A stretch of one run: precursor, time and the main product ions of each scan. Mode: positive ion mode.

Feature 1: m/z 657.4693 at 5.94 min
strong (>30%): 341.1236 175.1313 165.0882 117.0891
medium (5-30%): 619.2209 443.3466 387.2083 377.1447 373.1680 371.2004 369.1931 361.1309 359.2085 359.1394 357.2769 351.1711 343.1234 342.1292 341.1884 337.0995 291.2101 275.1995 233.1725 227.1230 213.9666 195.9568 190.9492 176.1381 172.9407 166.0912 151.1095 133.0851 118.0914 115.0733 99.0809 59.0523

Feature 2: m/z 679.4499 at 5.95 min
strong (>30%): 679.4506
medium (5-30%): 365.1309 337.1005
weak (<5%): 677.3953 677.3004 415.2774 381.1282 368.2050 367.2050 367.1329 366.1348 365.2278 363.1144 357.2716 338.1035 335.2179 259.1686 227.1242 199.1454 149.0573 145.0977 125.0952

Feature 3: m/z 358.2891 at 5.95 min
strong (>30%): 358.2915 179.0676 163.0730 121.0265 105.0320 85.0276
medium (5-30%): 356.3459 299.2156 197.1880 179.0419 164.0773 161.1293 149.0553 144.0993 137.0965 135.1156 133.1001 122.0280 109.1001 107.0842 106.0359
weak (<5%): 215.1767 201.1477 180.0702 177.0891 171.1175 149.1300 147.1153 143.0831 133.0635 101.0598 95.0844 86.0291

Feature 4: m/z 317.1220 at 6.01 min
strong (>30%): 149.0570 105.0317
medium (5-30%): 150.0602
weak (<5%): 106.0351

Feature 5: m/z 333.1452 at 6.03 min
strong (>30%): 149.0566
medium (5-30%): 150.0599 105.0316
weak (<5%): 215.0179 106.0347

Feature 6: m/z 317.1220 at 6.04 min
strong (>30%): 149.0567 105.0315
medium (5-30%): 150.0599
weak (<5%): 106.0349

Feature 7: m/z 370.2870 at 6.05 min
strong (>30%): 370.2863 149.0565 85.0270
medium (5-30%): 311.2151 209.1849 191.1747 144.0978 135.1132 121.0989 105.0319
weak (<5%): 312.2148 149.1292 109.0984 107.0833 97.0630 95.0835 93.0679 86.0310 83.0835 81.0681

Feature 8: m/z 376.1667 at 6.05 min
strong (>30%): 149.0563
medium (5-30%): 150.0597 105.0313

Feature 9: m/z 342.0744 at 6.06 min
strong (>30%): 149.0563 105.0316
medium (5-30%): 283.0199 265.0069 238.9943 230.9896 212.9794 195.0056 194.9701 176.9946 168.9908 163.0710 150.9809 150.0597 106.0355 95.0475
weak (<5%): 257.0052 220.9863 200.9782 77.0364

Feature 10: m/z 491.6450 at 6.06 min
strong (>30%): 334.0891 149.0564 105.0314
medium (5-30%): 476.0994 475.0958 389.0816 371.0715 335.0921 285.0573 267.0483 215.0176 197.0076 150.0598
weak (<5%): 390.0864 372.0750 345.0572 336.0858 273.0708 178.9976 106.0346

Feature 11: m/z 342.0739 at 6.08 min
strong (>30%): 149.0556 105.0312
medium (5-30%): 283.0185 265.0082 238.9937 230.9876 212.9785 195.0053 168.9899 163.0707 150.9806 106.0348 95.0469
weak (<5%): 267.0056 257.0043 220.9826 215.0183 194.9667 176.9957 164.0740 150.0592 141.0149 77.0380

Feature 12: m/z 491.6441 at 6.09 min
strong (>30%): 334.0885 149.0562 105.0310
medium (5-30%): 476.0979 475.0948 389.0811 371.0707 335.0911 285.0576 267.0469 215.0172 197.0072 150.0595
weak (<5%): 372.0738 345.0555 336.0868 273.0702 178.9969 106.0343

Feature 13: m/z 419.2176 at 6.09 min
strong (>30%): 187.0193 169.0088 159.0249 141.0146 123.0043
medium (5-30%): 215.0132 170.0123 149.0564 113.0204 105.0313
weak (<5%): 243.0808 197.0020 188.0208 160.0282 150.9972 143.0290 142.0172 125.0208 124.0065 97.0260

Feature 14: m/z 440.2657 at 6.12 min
strong (>30%): 299.2508
medium (5-30%): 399.0614 373.2178 334.0900 300.2552 268.2549 215.0144 197.0072 155.0046 149.0558 109.0984 105.0324 95.0839
weak (<5%): 437.2529 417.0735 371.0643 301.2552 285.0556 267.0471 180.9839 162.9756 137.1292 119.0841 111.1152

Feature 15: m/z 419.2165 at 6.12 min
strong (>30%): 187.0188 169.0085 159.0248 149.0568 141.0143 123.0042
medium (5-30%): 215.0130 197.0016 170.0116 142.0184 113.0186 105.0315 97.0263
weak (<5%): 417.2168 417.1737 243.0819 197.0755 188.0231 160.0299 150.0580 143.0299 124.0065

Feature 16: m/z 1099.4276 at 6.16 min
strong (>30%): 1099.4279
medium (5-30%): 1040.4131 1039.4104
weak (<5%): 1042.4167 1041.4172 981.3942 980.3954 979.3916 920.3725 919.3755 859.3513 597.2908 538.2709 537.2682 478.2545 477.2513 418.2344 417.2275 358.2146 357.2089

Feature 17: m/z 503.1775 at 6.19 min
strong (>30%): 149.0555
medium (5-30%): 193.0803 150.0587 105.0307
weak (<5%): 337.1193 99.0409

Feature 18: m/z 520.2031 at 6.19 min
strong (>30%): 149.0556
medium (5-30%): 193.0802 150.0591 105.0308
weak (<5%): 337.1201 184.0674 99.0424

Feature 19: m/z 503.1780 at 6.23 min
strong (>30%): 149.0554
medium (5-30%): 193.0808 150.0585 105.0309
weak (<5%): 501.3214 337.1184 282.0777 163.0719 99.0418

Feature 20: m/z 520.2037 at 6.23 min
strong (>30%): 184.0682 149.0558
medium (5-30%): 193.0803 150.0593 105.0307
weak (<5%): 337.1189 185.0707 163.0706 99.0423

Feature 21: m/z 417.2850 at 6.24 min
strong (>30%): 266.2399 145.0567 106.0468
medium (5-30%): 415.2914 399.2733 381.2654 312.2452 284.2519 238.2187 237.2156 219.2031 163.0661 149.1282 146.0596 135.1134 121.0980 116.0312 109.0988 97.0992
weak (<5%): 415.2344 267.2453 220.2097 196.1624 171.0336 163.1432 149.0545 139.1068 123.1122 117.0633 111.1145 111.0774 107.0837 107.0514 95.0844 88.0366 83.0840

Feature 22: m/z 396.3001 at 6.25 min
strong (>30%): 396.2995 85.0263
medium (5-30%): 217.1904 215.0163 149.0549 145.0572 144.0973 123.1132 109.0985 95.0827
weak (<5%): 391.2253 379.3020 373.2154 355.2095 277.0970 255.1554 235.2005 227.1177 206.1486 161.1264 153.1277 151.1464 151.1106 149.1284 147.1123 135.1129 133.0961 131.0820 125.0935 121.0980 105.0669 105.0337 97.1003 86.0286 81.0691 69.0705

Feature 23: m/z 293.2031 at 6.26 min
strong (>30%): 293.2018 151.1077
medium (5-30%): 247.1980 223.1265 215.0150 179.1387 177.1231 165.1214 163.1060 152.1103 149.0894 135.1138 123.0777 119.0824 107.0845 105.0688 105.0295 95.0835 95.0467 91.0509 81.0675
weak (<5%): 275.1892 187.1064 161.0892 147.0745 137.0902 121.0603 109.0605 107.0475 93.0699

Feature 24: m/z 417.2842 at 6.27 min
strong (>30%): 266.2391 145.0560 106.0476
medium (5-30%): 415.2933 399.2707 381.2636 312.2423 267.2440 238.2165 237.2144 219.2039 163.1444 163.0669 149.1284 135.1137 121.0975 116.0302 105.0310 97.0978 95.0834
weak (<5%): 415.2567 415.2212 294.2307 284.2500 220.2100 187.0638 153.1244 149.0541 139.1080 137.1285 123.1134 111.1140 109.0981 107.0830 88.0381 83.0843

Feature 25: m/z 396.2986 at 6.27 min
strong (>30%): 396.2999 149.0545 85.0263
medium (5-30%): 373.2142 355.1967 337.2227 285.0561 278.1732 260.1542 235.1984 229.0667 225.1662 217.1861 215.0165 206.1479 178.9948 163.0704 151.1077 150.0594 148.0724 147.1108 145.0535 144.0974 133.0990 121.0981 109.0957 105.0306 95.0831

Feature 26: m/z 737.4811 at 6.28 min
strong (>30%): 737.4822
medium (5-30%): 734.3016
weak (<5%): 735.4641 735.4188 735.3040 734.3956 675.2811 674.2786 614.2624 554.2457 421.2372 421.1461 365.1236 337.0934 239.0796 227.1180 149.0555 133.0815

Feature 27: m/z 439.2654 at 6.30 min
strong (>30%): 439.2662 352.2363 180.9846
medium (5-30%): 421.2581 353.2389 231.0233 198.9953 162.9730 152.9904 149.0564 128.0268
weak (<5%): 437.3303 422.2524 407.2030 381.1761 334.2207 334.0876 309.1021 279.1136 249.0336 247.0812 235.0320 227.0587 217.0416 215.0165 213.0139 212.9821 197.1086 184.0668 181.9879 180.9554 169.0466 151.0361 147.1133 134.9809 105.0307

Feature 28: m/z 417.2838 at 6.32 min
strong (>30%): 266.2392 237.2147 145.0566 106.0470
medium (5-30%): 381.2629 312.2441 267.2451 238.2182 219.2046 163.0662 146.0594 135.1131 121.0979 116.0311
weak (<5%): 415.2906 399.2753 284.2499 238.2444 220.2059 163.1434 149.1275 149.0565 143.0402 139.1073 137.1289 123.1140 111.1124 109.0973 107.0841 97.0980 95.0838 88.0380 85.0276 83.0840 81.0688 69.0696

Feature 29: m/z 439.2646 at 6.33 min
strong (>30%): 439.2654 180.9839
medium (5-30%): 421.2503 353.2408 352.2380 235.0278 198.9937 162.9741 152.9898 149.0578 128.0280 105.0302
weak (<5%): 437.2812 437.1873 381.1703 334.2263 334.0863 311.1204 255.0560 249.0347 243.1163 231.0207 227.0560 217.0432 197.0042 181.9868 134.9793

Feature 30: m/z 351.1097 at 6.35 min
strong (>30%): 351.1095
medium (5-30%): 165.1234 149.0539 147.1111 105.0302 91.0530
weak (<5%): 349.1802 215.0118 133.0976 93.0673 81.0710

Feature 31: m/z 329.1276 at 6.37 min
strong (>30%): 163.0704 149.0553 119.0456
medium (5-30%): 164.0732 150.0578 120.0501 105.0305 91.0521

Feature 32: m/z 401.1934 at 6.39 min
strong (>30%): 401.1942 345.1356 149.0548
medium (5-30%): 399.2953 346.1409 271.0619 197.0060 163.0706 109.0962 106.0338 105.0301
weak (<5%): 215.0181 131.0819

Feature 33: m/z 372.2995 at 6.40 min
strong (>30%): 372.3001 85.0264
medium (5-30%): 313.2267 211.1985 149.0548 144.0960 105.0309
weak (<5%): 314.2259 235.1622 229.2093 162.1090 151.1057 145.0987 123.1142 119.0805 109.0979 95.0839 93.0667 86.0299

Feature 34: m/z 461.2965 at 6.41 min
strong (>30%): 299.2478
medium (5-30%): 461.2923 459.3135 327.2404 300.2516 243.2232 207.2057 151.1442 145.0461 137.1272 127.0344 123.1138 111.1129 109.0986 103.0374 101.0195 99.0430 97.0980 97.0254 95.0822 91.0355 85.0995 85.0261 81.0661
weak (<5%): 443.2908 183.0582 159.1108 139.1084 138.1339 121.0985 115.0359 109.0242 83.0847 73.0272 71.0867 69.0334

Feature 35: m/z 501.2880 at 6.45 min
strong (>30%): 501.2883
medium (5-30%): 314.2646 313.2639 105.0310
weak (<5%): 499.2856 458.1537 345.1909 327.2663 326.2644 313.2207 268.1337 261.1013 184.0662 163.0703 155.0078 149.1229 149.0569 131.0811 109.0980 95.0820 88.0384 81.0671

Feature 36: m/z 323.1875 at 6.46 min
strong (>30%): 136.9952
medium (5-30%): 155.0052 109.0013
weak (<5%): 211.0661 137.9985

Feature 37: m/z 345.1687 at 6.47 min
strong (>30%): 345.1688 289.1078 163.0699 105.0304
medium (5-30%): 290.1140 233.0471 215.0367
weak (<5%): 285.0323 210.9604 197.0070 164.0743 158.9772 149.0543 106.0337

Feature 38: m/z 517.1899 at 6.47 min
strong (>30%): 149.0548
medium (5-30%): 193.0794 150.0587 105.0302
weak (<5%): 113.0563

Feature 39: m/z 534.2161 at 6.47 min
strong (>30%): 149.0547
medium (5-30%): 193.0796 150.0580 105.0302
weak (<5%): 351.1302 113.0557

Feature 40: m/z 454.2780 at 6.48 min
strong (>30%): 313.2638
medium (5-30%): 314.2671 282.2702
weak (<5%): 315.2696 283.2715 239.2268 173.0163 155.0049 98.9806 85.0989

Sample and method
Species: Homo sapiens
MS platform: maXis
Preparation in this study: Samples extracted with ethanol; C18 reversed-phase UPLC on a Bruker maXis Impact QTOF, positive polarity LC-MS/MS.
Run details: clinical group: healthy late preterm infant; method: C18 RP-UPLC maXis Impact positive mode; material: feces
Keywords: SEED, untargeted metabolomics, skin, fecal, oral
